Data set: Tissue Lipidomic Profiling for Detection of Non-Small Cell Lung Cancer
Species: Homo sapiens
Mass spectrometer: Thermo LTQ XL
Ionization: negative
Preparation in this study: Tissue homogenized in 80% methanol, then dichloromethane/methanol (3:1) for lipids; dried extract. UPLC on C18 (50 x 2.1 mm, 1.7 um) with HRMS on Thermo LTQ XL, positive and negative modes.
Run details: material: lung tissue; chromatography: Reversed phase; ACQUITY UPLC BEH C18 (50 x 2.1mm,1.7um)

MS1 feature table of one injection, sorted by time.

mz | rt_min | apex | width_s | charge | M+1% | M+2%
255.2322 | 11.53 | 3.5e4 | 48 | - | - | -
944.0124 | 11.55 | 3.4e4 | 30 | - | - | -
793.6150 | 11.57 | 1.8e5 | 27 | 1 | 30 | -
155.0347 | 11.57 | 2.9e4 | 29 | - | - | -
136.9977 | 11.59 | 2.3e5 | 20 | - | - | -
148.0137 | 11.59 | 7.4e4 | 134 | - | - | -
873.6690 | 11.61 | 1.3e5 | 52 | - | - | -
124.0024 | 11.61 | 2.9e4 | 30 | - | - | -
197.0092 | 11.61 | 2.9e4 | 31 | - | - | -
142.0494 | 11.63 | 3.7e4 | 98 | - | - | -
224.8024 | 11.65 | 6.7e4 | 51 | - | - | -
226.8001 | 11.65 | 3.8e4 | 59 | - | - | -
199.0963 | 11.65 | 3.1e4 | 14 | - | - | -
295.2271 | 11.65 | 3.1e4 | 7 | - | - | -
145.0140 | 11.65 | 2.9e4 | 11 | - | - | -
797.5876 | 11.67 | 1.1e5 | 77 | - | - | -
136.8617 | 11.67 | 9.4e4 | 52 | - | - | -
215.0194 | 11.67 | 6.2e4 | 94 | - | - | -
762.9429 | 11.67 | 3.7e4 | 40 | - | - | -
691.6064 | 11.67 | 3.5e4 | 23 | - | - | -
230.0309 | 11.67 | 3.5e4 | 83 | - | - | -
874.6725 | 11.69 | 9.1e4 | 50 | - | - | -
231.0149 | 11.69 | 4.0e4 | 122 | - | - | -
868.6434 | 11.71 | 1.0e5 | 27 | - | - | -
160.0138 | 11.71 | 8.9e4 | 114 | - | - | -
890.6169 | 11.71 | 4.4e4 | 46 | - | - | -
651.5751 | 11.71 | 4.2e4 | 36 | - | - | -
145.0855 | 11.71 | 3.7e4 | 161 | - | - | -
103.0384 | 11.71 | 2.9e4 | 64 | - | - | -
155.0083 | 11.73 | 8.1e4 | 63 | - | - | -
708.6146 | 11.73 | 6.8e4 | 35 | - | - | -
689.5348 | 11.73 | 5.3e4 | 24 | - | - | -
876.6231 | 11.73 | 5.0e4 | 19 | 1 | 55 | -
204.9879 | 11.73 | 4.9e4 | 38 | - | - | -
383.3160 | 11.73 | 4.1e4 | 24 | - | - | -
167.0084 | 11.73 | 4.1e4 | 97 | - | - | -
123.0184 | 11.73 | 3.5e4 | 121 | - | - | -
283.1907 | 11.73 | 2.8e4 | 34 | - | - | -
136.9977 | 11.75 | 2.9e5 | 9 | - | - | -
133.0126 | 11.75 | 2.7e5 | 27 | - | - | -
818.6271 | 11.75 | 2.6e5 | 32 | 1 | 56 | 16
132.8663 | 11.75 | 2.6e5 | 57 | - | - | -
152.9926 | 11.75 | 1.8e5 | 154 | - | - | -
894.6210 | 11.75 | 1.2e5 | 65 | 1 | 60 | -
151.0134 | 11.75 | 8.8e4 | 83 | - | - | -
152.0086 | 11.75 | 7.8e4 | 62 | - | - | -
237.0256 | 11.75 | 5.9e4 | 55 | - | - | -
194.0194 | 11.75 | 5.2e4 | 56 | - | - | -
173.0080 | 11.75 | 4.9e4 | 38 | - | - | -
163.0247 | 11.75 | 4.4e4 | 95 | - | - | -
168.0037 | 11.75 | 4.3e4 | 55 | - | - | -
192.0038 | 11.75 | 3.7e4 | 40 | - | - | -
184.0250 | 11.75 | 3.4e4 | 76 | - | - | -
265.1473 | 11.77 | 1.4e5 | 28 | - | - | -
690.6027 | 11.77 | 8.8e4 | 17 | - | - | -
308.0980 | 11.77 | 7.3e4 | 46 | - | - | -
223.0099 | 11.77 | 5.5e4 | 50 | - | - | -
306.0827 | 11.77 | 4.7e4 | 42 | - | - | -
127.0133 | 11.77 | 4.1e4 | 185 | - | - | -
678.5583 | 11.77 | 3.8e4 | 26 | - | - | -
679.5617 | 11.77 | 3.7e4 | 24 | - | - | -
249.1487 | 11.77 | 3.4e4 | 6 | - | - | -
771.5171 | 11.77 | 3.2e4 | 12 | - | - | -
725.5294 | 11.77 | 3.2e4 | 34 | - | - | -
905.6208 | 11.77 | 3.1e4 | 19 | - | - | -
118.0394 | 11.77 | 2.9e4 | 49 | - | - | -
155.0700 | 11.77 | 2.9e4 | 8 | - | - | -
139.0055 | 11.79 | 2.1e5 | 31 | - | - | -
164.9927 | 11.79 | 1.6e5 | 65 | - | - | -
123.9004 | 11.79 | 8.7e4 | 120 | - | - | -
679.5066 | 11.79 | 6.0e4 | 21 | 1 | 59 | -
180.0035 | 11.79 | 4.7e4 | 62 | - | - | -
163.0023 | 11.79 | 4.6e4 | 181 | - | - | -
206.0196 | 11.79 | 4.5e4 | 70 | - | - | -
924.6452 | 11.79 | 3.4e4 | 25 | - | - | -
653.3005 | 11.79 | 3.2e4 | 30 | - | - | -
177.0180 | 11.79 | 3.0e4 | 59 | - | - | -
204.9991 | 11.81 | 5.8e4 | 65 | - | - | -
116.9269 | 11.81 | 5.2e4 | 36 | - | - | -
139.9974 | 11.81 | 4.8e4 | 27 | - | - | -
288.0717 | 11.81 | 4.6e4 | 24 | - | - | -
869.6435 | 11.81 | 3.9e4 | 31 | - | - | -
207.0035 | 11.81 | 3.6e4 | 102 | - | - | -
219.0147 | 11.81 | 3.5e4 | 65 | - | - | -
702.6030 | 11.81 | 3.1e4 | 12 | - | - | -
126.9034 | 11.83 | 2.2e5 | 26 | - | - | -
134.8634 | 11.83 | 1.6e5 | 65 | - | - | -
207.9989 | 11.83 | 1.2e5 | 154 | - | - | -
299.9183 | 11.83 | 8.8e4 | 43 | - | - | -
135.9695 | 11.83 | 8.3e4 | 50 | - | - | -
232.9307 | 11.83 | 5.1e4 | 30 | - | - | -
761.5337 | 11.83 | 3.9e4 | 20 | - | - | -
706.5251 | 11.83 | 3.3e4 | 18 | - | - | -
473.2815 | 11.83 | 3.0e4 | 30 | - | - | -
183.9986 | 11.83 | 3.0e4 | 21 | - | - | -
134.8931 | 11.85 | 1.6e5 | 42 | - | - | -
468.1348 | 11.85 | 7.3e4 | 50 | - | - | -
247.0102 | 11.85 | 3.0e4 | 7 | - | - | -
136.0137 | 11.87 | 1.7e5 | 92 | - | - | -
920.6744 | 11.87 | 1.4e5 | 25 | 1 | 68 | 20
